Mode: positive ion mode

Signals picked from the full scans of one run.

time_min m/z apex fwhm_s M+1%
15.24 615.397 5.6e1 7 -
15.24 265.253 4.6e1 6 -
15.24 494.313 3.3e1 5 -
15.24 694.425 2.6e1 7 -
15.24 383.327 2.3e1 2 -
15.25 705.429 7.4e1 11 -
15.25 339.283 5.6e1 4 -
15.25 633.418 5.1e1 7 -
15.25 784.449 4.2e1 4 -
15.25 665.392 4.1e1 15 54
15.25 684.201 2.9e1 5 -
15.25 627.264 2.9e1 4 -
15.25 649.407 2.5e1 5 -
15.25 973.544 2.4e1 4 -
15.25 783.468 7.8e1 7 -
15.25 641.266 6.3e1 3 -
15.25 583.422 5.8e1 7 -
15.25 391.277 4.5e1 7 -
15.25 659.266 4.1e1 4 -
15.25 714.492 3.6e1 7 -
15.25 733.540 3.4e1 4 -
15.25 408.297 3.1e1 5 -
15.25 627.280 3.0e1 9 -
15.25 424.285 2.6e1 5 -
15.26 138.978 8.4e1 49 -
15.26 599.404 6.4e1 10 -
15.26 263.238 4.8e1 8 -
15.26 790.481 4.5e1 5 -
15.26 381.237 3.9e1 5 -
15.26 170.092 2.4e1 4 -
15.27 100.010 8.1e1 41 -
15.27 625.268 7.3e1 5 46
15.27 581.410 4.8e1 6 -
15.27 571.480 3.9e1 4 -
15.27 605.109 3.7e1 14 -
15.27 615.257 3.5e1 6 -
15.27 745.456 3.0e1 4 -
15.27 171.144 2.8e1 3 -
15.27 702.464 2.7e1 5 -
15.27 488.225 2.4e1 5 -
15.28 243.883 8.2e1 10 -
15.28 775.508 5.7e1 9 -
15.28 657.261 5.6e1 3 58
15.28 339.279 5.4e1 12 -
15.28 758.565 5.4e1 4 -
15.28 555.165 2.9e1 8 -
15.28 791.494 2.5e1 4 -
15.29 228.194 8.0e1 8 -
15.29 829.535 4.3e1 4 -
15.29 739.436 4.2e1 13 -
15.29 706.433 3.6e1 7 -
15.29 140.976 3.6e1 6 -
15.29 609.266 3.4e1 7 -
15.29 182.187 2.5e1 3 -
15.30 699.393 3.7e1 12 -
15.30 747.476 3.0e1 5 -
15.30 404.219 2.9e1 11 -
15.30 572.468 2.6e1 8 -
15.30 632.393 2.4e1 7 -
15.30 585.443 2.4e1 4 -
15.31 607.268 6.1e1 7 -
15.31 270.277 5.3e1 8 -
15.31 450.267 5.0e1 21 39
15.31 657.252 4.9e1 7 -
15.31 244.881 2.4e1 7 -
15.31 694.444 3.1e1 5 -
15.31 269.167 2.7e1 3 -
15.31 100.958 2.7e1 19 -
15.31 927.250 2.6e1 8 -
15.32 789.487 9.8e1 18 -
15.32 741.480 3.2e1 4 -
15.32 631.392 3.0e1 3 -
15.32 752.483 2.4e1 5 -
15.33 338.272 9.9e1 26 -
15.33 778.529 8.4e1 34 -
15.33 701.437 3.4e1 3 -
15.34 756.536 5.7e1 8 -
15.34 715.182 3.9e1 6 -
15.34 611.283 3.5e1 8 -
15.35 732.561 3.8e1 6 -
15.36 801.463 5.9e1 15 -
15.36 184.985 5.4e1 20 -
15.36 571.471 3.9e1 3 -
15.36 678.359 2.5e1 3 -
15.36 557.158 2.5e1 8 -
15.36 736.481 3.4e1 7 -
15.36 897.510 2.6e1 8 -
15.37 780.523 5.6e1 5 -
15.37 432.254 5.2e1 26 -
15.37 801.450 4.2e1 4 -
15.37 808.482 3.5e1 5 -
15.37 919.502 2.3e1 5 -
15.38 472.246 9.1e1 17 -
15.38 583.433 8.5e1 9 -
15.38 590.489 4.6e1 7 -
15.38 432.250 4.4e1 5 -
15.38 245.879 3.7e1 7 -
15.39 507.182 3.5e1 5 -
15.40 583.423 7.7e1 5 -
15.40 505.181 6.6e1 12 -
15.40 494.313 4.2e1 4 -
15.40 533.352 2.6e1 5 -
15.41 715.195 3.7e1 11 -
15.41 269.170 3.5e1 4 -
15.41 190.956 2.7e1 9 -
15.41 171.148 2.3e1 22 -
15.42 745.470 4.5e1 6 -
15.42 617.417 4.2e1 5 -
15.42 140.975 3.4e1 6 -
15.42 715.447 2.9e1 5 -
15.42 673.398 2.6e1 5 -
15.42 186.979 2.6e1 14 -
15.42 227.167 4.8e1 5 -
15.42 745.450 3.9e1 6 -
15.42 759.558 3.1e1 7 -
15.42 403.147 2.9e1 11 -
15.43 961.578 3.0e1 7 -
15.43 781.479 2.8e1 3 -
15.43 488.226 2.7e1 6 -
15.43 480.301 2.6e1 14 -
15.44 756.544 5.6e1 4 -
15.44 759.572 3.4e1 9 -
15.45 193.158 3.3e1 7 -
15.45 804.516 3.1e1 4 -
15.45 240.264 2.6e1 7 -
15.45 208.163 2.5e1 6 -
15.45 672.405 2.3e1 4 -
15.47 229.143 4.9e1 5 -
15.47 599.407 2.6e1 3 -
15.47 106.905 6.6e1 5 -
15.47 739.449 3.9e1 5 -
15.47 256.262 2.9e1 11 -
15.47 284.904 2.4e1 4 -
15.48 757.543 3.0e1 4 -
15.48 727.430 2.6e1 4 -
15.49 723.462 2.4e1 6 -
15.50 790.484 4.6e1 8 -
15.50 734.573 3.1e1 4 -
15.50 170.094 3.0e1 26 -
15.50 507.183 2.5e1 6 -
15.51 391.277 5.0e1 5 -
15.51 779.541 3.9e1 7 -
15.51 738.485 3.1e1 6 -
15.51 754.532 2.9e1 3 -
15.51 605.105 2.8e1 10 -
15.51 269.179 2.6e1 5 -
15.51 139.985 2.5e1 4 -
15.51 716.195 2.5e1 12 -
15.51 182.188 2.3e1 14 -
15.52 756.543 5.5e1 3 -
15.52 747.448 4.2e1 7 -
15.52 188.959 3.3e1 12 -
15.52 145.954 3.2e1 16 -
15.52 171.145 2.8e1 8 -
15.52 263.243 2.7e1 5 -
15.53 769.555 7.2e1 6 -
15.53 262.251 4.7e1 7 -
15.53 505.181 4.0e1 11 -
15.53 770.549 3.6e1 11 -
15.53 223.988 2.8e1 13 -
15.53 473.257 2.8e1 6 -
15.53 531.387 2.5e1 4 -
15.53 590.479 4.5e1 9 -
15.53 736.485 3.6e1 6 -
15.53 650.420 3.6e1 3 -
15.53 797.451 2.6e1 5 -
15.53 105.954 2.3e1 5 -
15.54 775.502 4.5e1 14 -
15.54 716.498 4.2e1 6 -
15.54 648.404 3.3e1 10 -
15.54 488.216 2.7e1 7 -
15.54 245.877 2.6e1 11 -
15.55 590.487 4.3e1 6 -
15.55 667.396 3.2e1 5 -
15.55 961.577 3.1e1 7 -
15.55 666.407 3.0e1 6 -
15.55 139.989 2.9e1 16 -
15.56 649.405 9.0e1 7 -
15.56 435.283 7.9e1 8 -
15.56 631.395 5.0e1 8 -
15.56 343.223 4.5e1 3 -
15.56 315.188 3.8e1 5 -
15.56 474.303 3.3e1 4 -
15.56 359.217 3.0e1 4 -
15.57 316.199 6.0e1 7 -
15.57 732.430 3.1e1 2 -
15.57 663.384 3.0e1 6 -
15.57 959.625 2.7e1 4 -
15.58 789.480 7.4e1 6 -
15.58 451.276 6.9e1 5 46
15.58 705.437 5.3e1 21 -
15.58 632.402 5.0e1 9 -
15.58 262.246 4.3e1 9 -
15.58 672.410 4.1e1 10 -
15.58 415.240 3.3e1 6 -
15.58 667.409 3.2e1 3 -
15.58 959.594 2.4e1 5 -
15.58 190.960 2.4e1 4 -
15.58 381.235 7.1e1 8 -
15.58 674.433 6.9e1 18 -
